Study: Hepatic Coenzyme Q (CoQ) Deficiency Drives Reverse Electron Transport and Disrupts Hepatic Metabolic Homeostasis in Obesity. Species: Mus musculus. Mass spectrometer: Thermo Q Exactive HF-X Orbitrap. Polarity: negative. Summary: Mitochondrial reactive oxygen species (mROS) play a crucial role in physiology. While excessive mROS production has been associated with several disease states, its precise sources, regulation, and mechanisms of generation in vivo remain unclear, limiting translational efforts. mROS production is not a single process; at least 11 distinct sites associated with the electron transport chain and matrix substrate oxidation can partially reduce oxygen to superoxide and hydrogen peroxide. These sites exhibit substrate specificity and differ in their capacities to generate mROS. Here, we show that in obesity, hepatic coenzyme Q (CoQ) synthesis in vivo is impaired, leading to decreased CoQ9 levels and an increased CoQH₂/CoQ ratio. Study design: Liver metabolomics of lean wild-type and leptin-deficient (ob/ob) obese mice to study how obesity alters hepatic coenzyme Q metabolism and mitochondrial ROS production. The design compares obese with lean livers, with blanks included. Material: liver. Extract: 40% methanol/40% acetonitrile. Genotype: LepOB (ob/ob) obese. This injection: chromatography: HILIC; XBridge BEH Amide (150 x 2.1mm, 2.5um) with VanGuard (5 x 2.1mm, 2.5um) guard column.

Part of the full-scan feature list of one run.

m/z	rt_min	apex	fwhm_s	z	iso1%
136.863	12.61	1.6e5	30	-	-
198.991	12.61	1.9e4	27	-	-
136.863	12.71	1.4e5	14	-	-
131.083	12.71	1.0e5	12	1	5
374.993	12.71	2.4e4	30	-	-
213.086	12.76	2.1e4	15	-	-
158.911	12.78	1.1e5	62	-	-
381.010	12.78	4.2e4	37	-	-
421.002	12.78	2.3e4	33	-	-
305.023	12.78	1.8e4	59	-	-
180.957	12.81	1.1e5	48	-	-
178.904	12.81	2.1e4	84	-	-
141.047	12.81	1.6e4	9	-	-
332.982	12.81	1.6e4	34	-	-
234.921	12.89	1.6e5	11	-	-
180.941	12.89	4.8e4	7	-	-
240.908	12.89	4.7e4	7	-	-
294.942	12.89	4.7e4	12	-	-
296.937	12.89	4.6e4	9	-	-
156.943	12.89	3.3e4	11	-	-
239.912	12.89	3.2e4	9	-	-
260.953	12.89	2.9e4	9	-	-
177.949	12.89	2.9e4	9	-	-
237.916	12.89	2.8e4	9	-	-
314.894	12.89	2.8e4	9	1	23
200.986	12.89	2.2e4	11	-	-
235.920	12.89	2.1e4	9	-	-
179.945	12.89	1.9e4	9	-	-
294.888	12.89	1.9e4	11	-	-
318.885	12.89	1.8e4	7	-	-
103.004	12.89	1.5e4	14	-	-
96.976	12.91	1.9e5	109	-	-
234.872	12.91	6.0e4	8	-	-
639.100	12.91	5.9e4	8	2	60
237.872	12.91	5.9e4	8	-	-
238.870	12.91	5.7e4	9	-	-
312.898	12.91	4.2e4	12	-	-
156.997	12.91	3.4e4	40	-	-
242.873	12.91	3.3e4	8	-	-
239.872	12.91	3.3e4	8	-	-
236.871	12.91	3.2e4	8	-	-
100.968	12.91	3.1e4	9	-	-
162.894	12.91	3.0e4	8	-	-
175.953	12.91	2.2e4	17	-	-
159.894	12.91	1.9e4	8	-	-
160.893	12.91	1.8e4	9	-	-
141.048	12.91	1.5e4	21	-	-
99.926	12.93	1.0e5	23	-	-
240.871	12.93	8.0e4	9	-	-
126.905	12.93	1.6e4	43	-	-
156.895	12.93	1.5e4	9	-	-
96.960	12.96	1.8e5	7	-	-
426.022	12.96	2.3e4	21	-	-
255.881	12.96	2.1e4	26	-	-
196.905	12.96	1.6e4	16	-	-
118.942	12.96	1.5e4	7	-	-
314.931	12.99	2.0e4	21	-	-
117.929	13.01	1.3e5	18	-	-
192.912	13.01	9.6e4	15	-	-
114.934	13.01	4.9e4	23	-	-
273.883	13.01	4.7e4	12	-	-
196.902	13.01	3.8e4	15	-	-
350.861	13.01	3.4e4	13	1	23
273.891	13.01	3.0e4	22	-	-
535.084	13.01	2.2e4	13	-	-
274.880	13.01	2.2e4	13	-	-
144.916	13.01	2.1e4	26	-	-
78.959	13.03	1.2e5	26	-	-
236.953	13.03	8.3e4	15	-	-
118.927	13.03	2.7e4	23	-	-
174.947	13.03	1.9e4	22	-	-
158.911	13.21	6.6e4	22	-	-
304.188	13.21	1.9e4	12	-	-
136.863	13.36	1.2e5	14	-	-
156.945	13.36	3.9e4	36	-	-
158.911	13.39	8.7e4	11	-	-
158.910	13.65	1.2e5	34	-	-
227.102	13.65	1.1e5	22	1	7
185.091	13.65	3.2e4	21	-	-
178.984	13.65	2.9e4	33	-	-
172.916	13.65	1.6e4	36	-	-
156.945	13.73	3.7e4	20	-	-
140.986	13.78	1.6e4	18	-	-
156.944	13.85	4.3e4	26	-	-
112.923	14.28	1.9e5	66	-	-
82.030	14.28	9.2e4	188	-	-
94.998	14.28	1.6e4	10	-	-
103.957	14.33	1.0e5	66	-	-
172.999	14.33	1.7e4	17	-	-
95.980	14.35	1.8e5	155	-	-
158.910	14.35	1.4e5	16	-	-
96.977	14.35	1.1e5	91	-	-
192.879	14.35	3.1e4	113	-	-
452.893	14.35	1.9e4	33	-	-
101.061	14.38	1.9e5	229	-	-
280.957	14.38	1.5e5	94	-	-
176.984	14.38	1.3e5	140	-	-
198.954	14.38	1.0e5	89	-	-
203.835	14.38	1.0e5	103	-	-
221.801	14.38	9.1e4	103	-	-
179.038	14.38	7.9e4	27	-	-
142.996	14.38	7.6e4	178	-	-
114.920	14.38	7.0e4	128	-	-
160.908	14.38	6.0e4	127	-	-
256.961	14.38	4.7e4	145	-	-
386.921	14.38	3.9e4	75	-	-
116.918	14.38	3.3e4	132	-	-
182.989	14.38	2.6e4	135	-	-
251.839	14.38	2.1e4	129	-	-
176.817	14.38	1.9e4	38	-	-
212.800	14.40	2.7e4	48	-	-
178.985	14.40	2.2e4	37	-	-
178.984	14.40	2.1e4	38	-	-
238.946	14.44	2.7e4	76	-	-
216.796	14.44	1.9e4	21	-	-
294.765	14.44	1.7e4	32	-	-
158.910	14.49	1.6e5	7	-	-
180.935	14.49	2.4e4	42	-	-
178.816	14.49	2.4e4	43	-	-
230.766	14.51	1.3e5	36	-	-
234.762	14.51	1.1e5	40	-	-
114.921	14.51	9.6e4	128	-	-
82.030	14.51	9.5e4	9	-	-
205.833	14.51	8.4e4	110	-	-
225.796	14.51	5.3e4	54	-	-
138.860	14.51	4.4e4	42	-	-
236.759	14.51	3.9e4	35	-	-
207.830	14.51	3.2e4	32	-	-
214.798	14.51	2.7e4	43	-	-
444.963	14.51	2.6e4	114	-	-
201.855	14.51	2.0e4	95	-	-
232.764	14.54	1.6e5	39	-	-
223.799	14.54	9.8e4	56	-	-
116.900	14.54	8.3e4	106	-	-
304.918	14.54	7.2e4	101	-	-
116.899	14.54	6.1e4	105	-	-
159.887	14.54	3.9e4	40	-	-
118.897	14.54	3.2e4	60	-	-
336.776	14.54	2.4e4	60	-	-
446.876	14.54	2.0e4	82	-	-
328.879	14.54	1.8e4	88	-	-
338.774	14.54	1.6e4	38	-	-
146.966	14.71	2.7e4	19	-	-
140.987	14.73	1.6e4	6	-	-
158.910	14.81	1.2e5	10	-	-
136.863	14.83	1.8e5	44	-	-
121.030	14.83	1.6e5	41	-	-
100.986	14.83	1.4e5	26	-	-
82.030	14.83	1.0e5	30	-	-
142.996	14.83	6.8e4	193	-	-
214.985	14.83	6.1e4	236	-	-
370.890	14.83	3.3e4	75	-	-
140.986	14.83	2.2e4	14	-	-
146.909	14.83	1.9e4	72	-	-
172.833	14.83	1.8e4	18	-	-
216.944	14.83	1.8e4	21	-	-
140.925	14.83	1.7e4	21	-	-
94.930	14.83	1.6e4	14	-	-
216.828	14.83	1.5e4	16	-	-
468.924	14.85	1.7e4	30	-	-
150.938	14.85	1.5e4	68	-	-
238.878	14.88	2.7e4	89	-	-
134.866	14.97	1.4e5	41	-	-
103.957	14.97	1.3e5	23	-	-
322.967	14.97	1.3e5	113	-	-
346.929	14.97	8.7e4	95	-	-
179.038	14.97	8.3e4	27	-	-
362.960	14.97	7.0e4	130	-	-
264.926	14.97	6.9e4	94	-	-
87.045	14.97	6.0e4	98	-	-
313.931	14.97	5.7e4	95	-	-
404.971	14.97	4.7e4	119	-	-
149.109	14.97	4.4e4	91	-	-
134.973	14.97	4.1e4	134	-	-
254.961	14.97	4.0e4	143	-	-
428.932	14.97	3.3e4	102	-	-
262.907	14.97	3.0e4	74	-	-
222.915	14.97	3.0e4	93	-	-
236.879	14.97	2.9e4	74	-	-
212.835	14.97	2.8e4	88	-	-
214.833	14.97	2.3e4	64	-	-
141.048	14.97	2.2e4	64	-	-
181.917	14.97	2.0e4	136	-	-
172.974	14.97	1.9e4	66	-	-
94.997	14.97	1.8e4	28	-	-
140.987	14.99	1.8e4	52	-	-
114.936	14.99	1.7e4	68	-	-
141.048	15.05	1.6e4	27	-	-
96.977	15.07	1.2e5	46	-	-
298.901	15.07	1.9e4	84	-	-
103.957	15.18	9.5e4	21	-	-
330.964	15.25	1.6e4	55	-	-
240.964	15.37	1.8e5	129	-	-
96.976	15.37	1.3e5	6	-	-
380.904	15.37	4.6e4	81	-	-
340.912	15.37	4.3e4	82	-	-
504.918	15.37	3.3e4	18	-	-
486.973	15.37	1.8e4	29	-	-
178.841	15.37	1.6e4	48	-	-
235.954	15.39	6.1e4	81	-	-
422.915	15.39	6.1e4	24	-	-
356.943	15.39	6.0e4	25	-	-
438.946	15.39	4.3e4	20	-	-
202.026	15.39	3.1e4	31	-	-
115.004	15.39	2.2e4	28	-	-
462.907	15.39	2.2e4	32	-	-
236.992	15.39	1.9e4	139	-	-
220.996	15.42	1.9e5	24	1	5
101.061	15.42	1.5e5	8	-	-
165.019	15.42	5.0e4	41	-	-
364.873	15.42	2.7e4	22	-	-
520.949	15.42	2.1e4	23	-	-
375.996	15.42	2.1e4	17	-	-
538.893	15.42	1.6e4	14	-	-
514.932	15.42	1.5e4	14	-	-
283.029	15.44	1.8e4	21	-	-
236.871	15.44	1.8e4	15	-	-
236.971	15.44	1.8e4	24	-	-
140.925	15.44	1.7e4	21	-	-
141.109	15.44	1.5e4	17	-	-
112.923	15.46	1.9e5	20	-	-
240.871	15.46	5.8e4	20	-	-
216.946	15.46	2.6e4	20	-	-
217.062	15.46	2.5e4	27	-	-
224.993	15.46	1.8e4	25	-	-
239.871	15.46	1.8e4	18	-	-
219.999	15.46	1.7e4	28	-	-
238.912	15.49	1.3e5	8	-	-
158.911	15.49	1.1e5	48	-	-
178.945	15.49	9.8e4	11	-	-
96.960	15.49	6.9e4	15	-	-
294.942	15.49	5.8e4	14	-	-
206.950	15.49	3.5e4	88	-	-
237.871	15.49	3.5e4	17	-	-
238.870	15.49	3.4e4	17	-	-
156.997	15.49	3.1e4	22	-	-
316.950	15.49	3.0e4	15	-	-
156.943	15.49	2.8e4	11	-	-
234.872	15.49	2.7e4	27	-	-
158.993	15.49	2.5e4	20	-	-
496.988	15.49	2.5e4	18	-	-
260.952	15.49	2.4e4	10	-	-
562.960	15.49	2.3e4	15	-	-
240.908	15.49	1.8e4	7	-	-
99.972	15.49	1.7e4	20	-	-
221.082	15.49	1.7e4	92	-	-
490.971	15.49	1.7e4	11	-	-
239.911	15.49	1.7e4	5	-	-
313.897	15.49	1.6e4	17	-	-
538.998	15.49	1.6e4	10	-	-
372.974	15.49	1.5e4	27	-	-
90.028	15.49	1.5e4	27	-	-
234.921	15.51	1.9e5	178	-	-
236.916	15.51	1.8e5	8	-	-
374.992	15.51	1.7e5	15	-	-
96.977	15.51	1.4e5	24	-	-
180.957	15.51	1.3e5	164	-	-
332.982	15.51	1.2e5	15	1	11
338.999	15.51	1.1e5	71	1	9
290.971	15.51	8.6e4	22	-	-
414.985	15.51	7.4e4	17	1	15
312.898	15.51	7.1e4	18	-	-
398.954	15.51	6.9e4	20	-	-
234.976	15.51	6.7e4	229	-	-
248.961	15.51	6.2e4	27	-	-
178.986	15.51	6.1e4	20	-	-
456.995	15.51	6.0e4	15	1	17
274.940	15.51	5.6e4	20	-	-
235.974	15.51	4.9e4	22	-	-
296.937	15.51	4.6e4	7	-	-
175.953	15.51	3.8e4	18	-	-
480.957	15.51	3.6e4	21	-	-
314.894	15.51	3.5e4	8	-	-
216.944	15.51	3.0e4	17	-	-
136.975	15.51	2.6e4	35	-	-
315.927	15.51	2.3e4	14	-	-
177.949	15.51	2.2e4	11	-	-
237.916	15.51	2.2e4	10	-	-
556.943	15.51	2.0e4	14	-	-
316.889	15.51	1.9e4	5	-	-
580.904	15.51	1.8e4	14	-	-
498.901	15.51	1.8e4	15	-	-
242.873	15.51	1.7e4	22	-	-
638.946	15.51	1.6e4	13	-	-
532.981	15.51	1.5e4	10	-	-
273.891	15.53	1.6e5	10	-	-
192.912	15.53	1.4e5	11	-	-
114.934	15.53	9.4e4	7	-	-
381.009	15.53	8.7e4	22	1	13
236.953	15.53	7.7e4	15	-	-
144.916	15.53	7.3e4	6	-	-
255.880	15.53	6.8e4	9	-	-
118.927	15.53	5.0e4	7	-	-
273.883	15.53	4.9e4	17	-	-
196.902	15.53	4.8e4	15	-	-
274.879	15.53	3.9e4	6	-	-
177.903	15.53	3.7e4	7	-	-
254.959	15.53	3.7e4	7	-	-
171.103	15.53	3.3e4	49	-	-
505.988	15.53	3.1e4	11	-	-
100.926	15.53	2.9e4	6	-	-
196.905	15.53	2.9e4	10	-	-
235.920	15.53	2.3e4	12	-	-
141.921	15.53	2.3e4	8	-	-
314.931	15.53	2.0e4	6	-	-
274.891	15.53	1.9e4	10	-	-
434.931	15.53	1.9e4	20	-	-
176.895	15.53	1.8e4	7	-	-
351.868	15.53	1.7e4	10	-	-
256.880	15.53	1.6e4	10	-	-
191.020	15.56	1.5e5	15	1	5
78.959	15.56	1.3e5	17	-	-
276.941	15.56	2.8e4	11	-	-
75.009	15.56	2.5e4	41	-	-
358.944	15.56	2.2e4	11	-	-
463.012	15.56	1.9e4	22	-	-
111.009	15.58	1.6e4	24	-	-
195.051	15.60	8.0e4	59	-	-
87.045	15.60	5.7e4	90	-	-
115.040	15.60	4.7e4	68	-	-
178.973	15.60	4.2e4	18	-	-
174.947	15.60	2.8e4	30	-	-
101.024	15.60	1.9e4	42	-	-
71.014	15.60	1.7e4	38	-	-
101.061	15.63	1.8e5	13	-	-
121.030	15.63	1.5e5	151	-	-
197.994	15.63	1.0e5	92	-	-
179.038	15.63	1.0e5	98	1	5
119.035	15.63	9.1e4	110	-	-
227.005	15.63	7.6e4	141	-	-
257.016	15.63	4.7e4	46	-	-
154.062	15.63	3.7e4	27	-	-
147.030	15.63	3.5e4	24	-	-
421.002	15.63	3.4e4	34	-	-
173.962	15.63	2.5e4	8	-	-
176.843	15.63	2.1e4	82	-	-
168.981	15.63	2.0e4	66	-	-
178.843	15.63	2.0e4	72	-	-
305.023	15.63	1.6e4	39	-	-
172.875	15.63	1.6e4	36	-	-
260.976	15.63	1.6e4	17	-	-
173.000	15.65	3.6e4	27	-	-
156.005	15.65	2.9e4	78	-	-
172.918	15.65	2.7e4	14	-	-
352.929	15.65	2.5e4	151	-	-
214.969	15.65	2.3e4	89	-	-
87.009	15.65	1.8e4	88	-	-
192.955	15.65	1.7e4	39	-	-
178.984	15.67	5.9e4	10	-	-
96.977	15.69	1.4e5	13	-	-
221.031	15.72	6.7e4	50	-	-
198.991	15.72	6.6e4	69	-	-
167.984	15.72	3.4e4	118	-	-
278.001	15.72	2.4e4	60	-	-
187.061	15.72	1.6e4	68	-	-
178.984	15.74	6.0e4	6	-	-
94.998	15.74	2.2e4	12	-	-
184.994	15.74	1.5e4	35	-	-
172.833	15.77	2.2e4	14	-	-
94.930	15.77	1.6e4	14	-	-
173.082	15.82	2.8e4	12	-	-
94.998	15.84	2.4e4	12	-	-
304.928	15.86	2.6e4	48	-	-
156.999	15.89	3.9e4	34	-	-
173.041	15.89	1.5e4	104	-	-
101.061	15.91	1.7e5	128	-	-
100.986	15.91	1.4e5	15	-	-
252.970	15.91	9.2e4	245	-	-
233.979	15.91	5.8e4	157	-	-
244.961	15.91	3.9e4	102	-	-
172.916	15.91	3.4e4	14	-	-
250.982	15.91	2.9e4	47	-	-
121.014	15.91	1.8e4	28	-	-
256.961	15.98	1.2e5	132	1	6
197.998	15.98	3.6e4	92	-	-
96.977	16.00	1.6e5	27	-	-
96.977	16.10	1.6e5	10	-	-
100.986	16.21	1.3e5	20	-	-
96.970	16.21	1.0e5	14	-	-
172.999	16.23	3.8e4	63	-	-
156.999	16.23	3.7e4	17	-	-
94.998	16.23	2.5e4	15	-	-
121.014	16.23	1.7e4	12	-	-
172.833	16.28	2.7e4	12	-	-
94.998	16.35	2.4e4	22	-	-
96.977	16.43	1.5e5	9	-	-
121.014	16.43	1.5e4	21	-	-
156.999	16.45	3.1e4	10	-	-
94.964	16.45	2.1e4	17	-	-
96.977	16.64	1.5e5	11	-	-
178.985	16.64	3.2e4	17	-	-
172.917	16.66	3.2e4	13	-	-
94.997	16.78	2.0e4	15	-	-
82.030	16.80	7.9e4	18	-	-
350.861	16.83	2.7e4	65	1	33
96.977	16.85	1.7e5	49	-	-
172.918	16.85	2.9e4	7	-	-
172.974	16.90	1.7e4	29	-	-
98.972	16.92	8.8e4	9	-	-
156.999	16.92	3.3e4	30	-	-
